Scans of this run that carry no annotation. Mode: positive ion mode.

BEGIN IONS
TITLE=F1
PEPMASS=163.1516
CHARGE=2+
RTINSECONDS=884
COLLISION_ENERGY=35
57.9918 40
58.9984 60
60.0288 20
182.3006 10
224.2540 66
225.3237 8
252.2047 100
253.2390 14
266.2505 32
267.2271 20
END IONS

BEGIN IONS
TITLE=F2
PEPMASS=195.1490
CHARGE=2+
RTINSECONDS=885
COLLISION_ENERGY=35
58.0283 20
59.0289 17
60.0975 16
107.0301 68
126.1655 23
224.2222 59
302.1912 100
303.2156 26
330.3141 46
331.2677 14
END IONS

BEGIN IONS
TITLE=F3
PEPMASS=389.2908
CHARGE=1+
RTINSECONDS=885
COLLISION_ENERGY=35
210.1216 2
232.2570 1
260.2065 58
302.3050 12
330.2288 100
END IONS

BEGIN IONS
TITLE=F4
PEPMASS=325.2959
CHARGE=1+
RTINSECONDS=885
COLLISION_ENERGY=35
182.2245 1
210.2002 32
238.2490 9
266.2194 100
END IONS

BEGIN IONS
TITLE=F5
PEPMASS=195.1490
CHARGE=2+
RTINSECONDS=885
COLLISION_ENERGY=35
107.0218 57
108.0497 23
126.0471 25
224.1718 38
225.1945 41
302.2116 27
303.2290 100
304.3310 43
331.2441 41
332.2463 25
END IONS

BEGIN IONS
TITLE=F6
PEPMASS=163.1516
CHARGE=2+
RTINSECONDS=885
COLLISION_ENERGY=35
58.0187 42
59.0348 67
60.1238 23
133.6993 10
224.2236 76
225.3158 10
252.2450 100
253.2455 17
266.1961 36
267.2281 18
END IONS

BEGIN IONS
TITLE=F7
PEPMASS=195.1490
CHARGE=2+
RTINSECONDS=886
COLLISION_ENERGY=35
58.0641 15
59.1481 14
60.0711 15
107.0543 61
126.1332 19
224.2071 54
232.2452 12
302.2551 100
303.2603 18
330.2590 42
END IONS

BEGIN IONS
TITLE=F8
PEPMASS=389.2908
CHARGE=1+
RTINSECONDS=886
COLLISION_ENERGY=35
210.0588 1
232.2521 2
260.2184 64
302.2413 12
330.2029 100
END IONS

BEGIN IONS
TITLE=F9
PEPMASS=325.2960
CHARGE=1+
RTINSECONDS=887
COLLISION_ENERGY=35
182.2321 1
194.1873 1
210.2196 30
266.2037 100
END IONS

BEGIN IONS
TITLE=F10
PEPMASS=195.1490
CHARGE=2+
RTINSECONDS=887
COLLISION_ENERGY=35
59.0034 25
107.0347 54
108.0914 28
126.0995 28
224.2231 43
225.2739 40
302.1960 27
303.2533 100
304.2861 45
331.2929 52
END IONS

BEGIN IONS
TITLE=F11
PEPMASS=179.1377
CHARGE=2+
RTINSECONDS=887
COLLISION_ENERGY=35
59.0912 4
72.0303 40
149.6942 4
155.2358 42
170.6740 18
222.2531 4
270.2167 9
286.1725 100
287.2504 13
298.2399 7
END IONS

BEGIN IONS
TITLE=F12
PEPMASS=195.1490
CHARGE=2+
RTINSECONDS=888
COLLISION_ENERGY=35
58.0391 13
59.0373 16
60.0665 14
107.0845 54
126.0988 24
224.2205 52
302.2335 100
303.2334 20
330.2831 32
331.2431 12
END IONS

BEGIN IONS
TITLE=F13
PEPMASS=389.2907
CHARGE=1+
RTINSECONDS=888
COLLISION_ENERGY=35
209.9896 1
260.1924 61
302.2115 12
330.2468 100
END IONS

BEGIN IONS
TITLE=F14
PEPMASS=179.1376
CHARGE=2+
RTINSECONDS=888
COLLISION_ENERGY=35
58.0531 3
59.0557 4
72.0475 37
149.6257 5
155.2315 40
170.8048 6
270.2229 11
286.2115 100
287.3116 12
298.2192 7
END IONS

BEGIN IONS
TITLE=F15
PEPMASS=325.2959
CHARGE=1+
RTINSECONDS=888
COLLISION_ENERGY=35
192.1719 2
210.2058 33
238.2695 10
266.1743 100
END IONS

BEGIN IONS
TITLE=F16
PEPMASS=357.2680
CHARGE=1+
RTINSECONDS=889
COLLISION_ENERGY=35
228.1483 50
270.2496 10
298.1988 100
END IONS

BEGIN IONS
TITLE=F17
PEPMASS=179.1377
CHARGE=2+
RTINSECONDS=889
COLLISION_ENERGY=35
72.0173 42
155.2433 47
170.7528 8
222.2157 5
238.2496 6
270.2202 12
286.2252 100
287.1920 16
288.3104 7
298.2415 6
END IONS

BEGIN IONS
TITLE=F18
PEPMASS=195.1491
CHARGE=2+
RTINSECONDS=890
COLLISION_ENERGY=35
58.0206 16
59.1217 17
60.0133 15
107.0769 55
126.1141 24
224.1251 43
232.2083 11
302.2066 100
303.3414 16
330.2909 43
END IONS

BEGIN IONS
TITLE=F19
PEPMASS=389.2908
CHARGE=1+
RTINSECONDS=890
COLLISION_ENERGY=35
210.0674 1
232.2667 1
260.2205 60
302.2817 12
330.2274 100
END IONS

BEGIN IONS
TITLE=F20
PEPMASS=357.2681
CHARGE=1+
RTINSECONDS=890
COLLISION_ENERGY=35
228.1762 49
270.2817 9
298.1740 100
END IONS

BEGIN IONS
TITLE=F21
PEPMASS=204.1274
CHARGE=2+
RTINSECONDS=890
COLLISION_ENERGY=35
172.2189 100
174.6207 10
274.2637 1
348.2477 4
END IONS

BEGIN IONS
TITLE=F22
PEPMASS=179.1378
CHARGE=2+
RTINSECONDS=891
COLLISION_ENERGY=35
72.0122 39
149.7967 6
155.2520 39
170.7949 8
222.2622 4
270.2425 10
286.2654 100
287.2216 14
288.2968 6
298.2815 6
END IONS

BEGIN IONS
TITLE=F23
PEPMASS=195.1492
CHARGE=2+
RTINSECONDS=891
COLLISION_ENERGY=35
58.0068 15
59.1585 15
60.1083 10
107.0012 64
126.0904 23
224.1999 43
302.2368 100
303.2891 19
330.2721 46
331.3186 13
END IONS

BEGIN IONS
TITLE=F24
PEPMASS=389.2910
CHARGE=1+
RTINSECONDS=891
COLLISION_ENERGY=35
210.1481 1
260.1666 60
302.3397 13
330.2260 100
END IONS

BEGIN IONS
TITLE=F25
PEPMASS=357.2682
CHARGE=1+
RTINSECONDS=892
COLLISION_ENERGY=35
228.1581 48
270.2570 9
298.2047 100
338.9889 1
END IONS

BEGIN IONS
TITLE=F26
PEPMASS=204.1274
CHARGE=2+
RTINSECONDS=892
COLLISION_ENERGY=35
172.1620 100
172.8129 1
174.6183 16
274.2739 2
348.1873 5
END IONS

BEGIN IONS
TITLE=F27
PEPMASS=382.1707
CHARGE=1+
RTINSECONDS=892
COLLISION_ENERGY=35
220.2525 100
END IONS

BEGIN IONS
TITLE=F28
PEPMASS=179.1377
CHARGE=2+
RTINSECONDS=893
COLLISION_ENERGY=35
59.0424 4
60.0421 4
72.0412 36
149.6615 19
155.1798 42
170.7310 12
270.1057 12
286.2137 100
287.2263 12
298.2458 7
END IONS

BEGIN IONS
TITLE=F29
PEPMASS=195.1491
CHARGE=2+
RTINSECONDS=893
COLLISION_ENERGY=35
58.0392 16
59.0124 16
60.0641 15
106.9772 65
126.1547 24
224.2578 56
302.2090 100
303.2635 22
330.2628 42
331.2810 14
END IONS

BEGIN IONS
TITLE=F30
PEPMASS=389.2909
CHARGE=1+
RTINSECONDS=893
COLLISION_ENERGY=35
210.1344 1
232.1721 2
260.2214 62
302.2770 13
330.2422 100
END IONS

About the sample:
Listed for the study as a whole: Physcomitrium patens, blank sample
Mass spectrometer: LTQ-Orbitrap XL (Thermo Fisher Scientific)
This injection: treatment: 18O treatment; strain: Gransden; tissue: gametophore
Project: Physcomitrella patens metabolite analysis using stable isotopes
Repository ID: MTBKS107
